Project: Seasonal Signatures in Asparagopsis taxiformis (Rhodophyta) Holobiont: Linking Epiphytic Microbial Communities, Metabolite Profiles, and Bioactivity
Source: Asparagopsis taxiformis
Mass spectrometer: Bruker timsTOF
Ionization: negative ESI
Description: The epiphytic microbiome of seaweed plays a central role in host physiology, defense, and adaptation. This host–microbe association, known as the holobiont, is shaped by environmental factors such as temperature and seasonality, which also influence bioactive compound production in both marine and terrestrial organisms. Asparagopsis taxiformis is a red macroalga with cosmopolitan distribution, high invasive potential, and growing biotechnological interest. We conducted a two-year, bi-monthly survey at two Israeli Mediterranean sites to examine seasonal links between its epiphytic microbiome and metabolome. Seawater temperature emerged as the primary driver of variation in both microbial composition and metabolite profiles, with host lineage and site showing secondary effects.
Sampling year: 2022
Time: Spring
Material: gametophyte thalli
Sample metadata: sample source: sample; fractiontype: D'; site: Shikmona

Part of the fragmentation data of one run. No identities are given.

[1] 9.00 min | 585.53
#Mass,height
256.24,148
255.23,1000

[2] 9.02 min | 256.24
#Mass,height
256.24,1000
237.22,34

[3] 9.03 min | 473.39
#Mass,height
473.39,1000

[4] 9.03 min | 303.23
#Mass,height
303.23,587
303.20,53
257.24,74
256.24,1000
255.23,46
219.09,70

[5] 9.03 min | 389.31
#Mass,height
329.29,1000

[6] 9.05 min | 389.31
#Mass,height
329.29,1000
126.91,873

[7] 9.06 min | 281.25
#Mass,height
281.25,1000
198.81,71

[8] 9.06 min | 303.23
#Mass,height
303.23,1000
257.24,94
256.24,685
255.23,61
199.06,58
126.91,105

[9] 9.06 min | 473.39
#Mass,height
473.39,1000

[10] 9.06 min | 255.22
#Mass,height
255.23,1000
237.22,9

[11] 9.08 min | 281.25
#Mass,height
281.25,1000
281.21,7
281.06,5
263.24,12

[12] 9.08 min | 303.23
#Mass,height
303.23,1000
293.94,60
257.24,51
256.24,447
255.23,50
243.21,46
219.09,106

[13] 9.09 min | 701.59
#Mass,height
701.53,58
643.58,143
642.57,497
641.57,1000
476.28,108
312.29,270
305.01,74
285.00,101
185.08,53

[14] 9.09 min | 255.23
#Mass,height
257.24,12
256.24,152
255.23,1000

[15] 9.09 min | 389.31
#Mass,height
227.11,1000
167.02,958

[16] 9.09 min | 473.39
#Mass,height
473.38,1000

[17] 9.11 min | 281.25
#Mass,height
281.25,1000

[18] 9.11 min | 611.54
#Mass,height
282.25,152
281.25,1000

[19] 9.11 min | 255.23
#Mass,height
257.24,16
256.24,158
255.23,1000

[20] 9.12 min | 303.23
#Mass,height
303.23,1000
276.06,30
256.24,237
219.09,36
202.52,44
124.68,40

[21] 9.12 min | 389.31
#Mass,height
329.29,1000

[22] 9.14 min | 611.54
#Mass,height
282.25,153
281.25,1000

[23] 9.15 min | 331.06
#Mass,height
331.29,207
331.27,188
331.06,395
329.29,1000
313.25,163
311.28,105
283.26,105
283.25,163
126.91,793

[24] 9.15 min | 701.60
#Mass,height
657.43,106
656.42,341
655.42,919
643.57,109
642.58,390
641.57,1000
641.53,70
476.27,103
437.24,71
313.29,113
312.29,166
289.14,55
282.25,66
281.25,87
135.08,62
126.91,146

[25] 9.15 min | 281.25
#Mass,height
281.25,1000
263.24,10

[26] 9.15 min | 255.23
#Mass,height
257.24,16
256.24,169
255.23,1000

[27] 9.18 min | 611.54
#Mass,height
282.25,194
281.25,1000

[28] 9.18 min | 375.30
#Mass,height
281.25,1000

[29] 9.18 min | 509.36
#Mass,height
255.23,1000
126.90,361
116.93,202

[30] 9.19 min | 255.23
#Mass,height
257.24,18
256.24,173
255.23,1000

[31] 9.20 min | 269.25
#Mass,height
269.25,1000

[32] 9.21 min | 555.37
#Mass,height
555.37,1000
126.91,121

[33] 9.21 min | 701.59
#Mass,height
656.42,67
655.42,176
643.58,243
642.58,540
641.58,1000
313.30,87
313.29,60
312.29,124
285.00,79
281.25,67
126.90,228

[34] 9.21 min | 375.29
#Mass,height
281.25,1000

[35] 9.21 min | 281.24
#Mass,height
281.25,1000

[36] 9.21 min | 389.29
#Mass,height
329.29,1000
151.00,624

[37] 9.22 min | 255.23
#Mass,height
257.24,18
256.24,168
255.23,1000

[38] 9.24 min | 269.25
#Mass,height
269.27,32
269.25,1000
245.47,25

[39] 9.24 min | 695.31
#Mass,height
695.31,1000
614.86,165
281.25,196
167.11,165
126.91,732

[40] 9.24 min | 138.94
#Mass,height
137.89,1000

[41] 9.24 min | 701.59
#Mass,height
656.43,53
655.43,53
643.57,173
642.57,489
641.57,1000
641.48,61
544.39,81
476.27,79
312.29,159
305.00,47
126.90,166

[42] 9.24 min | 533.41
#Mass,height
533.45,58
533.36,84
475.39,103
474.39,494
473.39,1000
465.21,62
126.90,420

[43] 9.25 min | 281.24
#Mass,height
281.25,1000
263.24,6

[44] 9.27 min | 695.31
#Mass,height
695.31,1000
161.03,172
126.90,875

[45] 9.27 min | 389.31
#Mass,height
329.29,1000

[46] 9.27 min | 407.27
#Mass,height
407.26,385
391.22,80
390.26,221
389.25,1000
126.90,123

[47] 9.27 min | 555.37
#Mass,height
555.37,1000
555.33,205
126.91,375

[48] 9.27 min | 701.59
#Mass,height
656.43,50
655.43,83
643.59,124
643.56,79
642.62,57
642.58,605
641.58,1000
462.84,47
313.29,43
312.29,125
260.88,39
126.90,89

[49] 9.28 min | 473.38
#Mass,height
473.38,1000
457.36,258
237.11,252
227.20,258
219.09,632

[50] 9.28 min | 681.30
#Mass,height
587.18,126
477.33,152
255.23,177
126.90,1000

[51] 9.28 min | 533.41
#Mass,height
533.35,78
475.39,77
474.39,362
473.39,1000
387.27,45
126.91,143

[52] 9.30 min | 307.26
#Mass,height
307.26,1000
278.73,78

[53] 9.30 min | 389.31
#Mass,height
370.24,678
329.29,1000
298.18,695

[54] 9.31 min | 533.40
#Mass,height
533.35,65
475.39,101
474.39,459
473.38,1000
126.91,333

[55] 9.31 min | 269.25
#Mass,height
269.25,1000

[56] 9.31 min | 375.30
#Mass,height
281.25,1000

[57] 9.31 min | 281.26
#Mass,height
281.25,1000
281.22,8
271.59,12

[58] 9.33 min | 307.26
#Mass,height
307.26,1000

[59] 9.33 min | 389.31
#Mass,height
329.29,1000
307.25,738
262.88,584

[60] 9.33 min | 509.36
#Mass,height
509.19,356
255.23,356
126.91,1000

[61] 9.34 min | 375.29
#Mass,height
281.25,1000

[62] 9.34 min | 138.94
#Mass,height
108.02,1000

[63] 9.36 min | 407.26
#Mass,height
407.27,716
391.26,171
390.26,287
389.26,1000
327.27,122
308.26,113
126.91,113
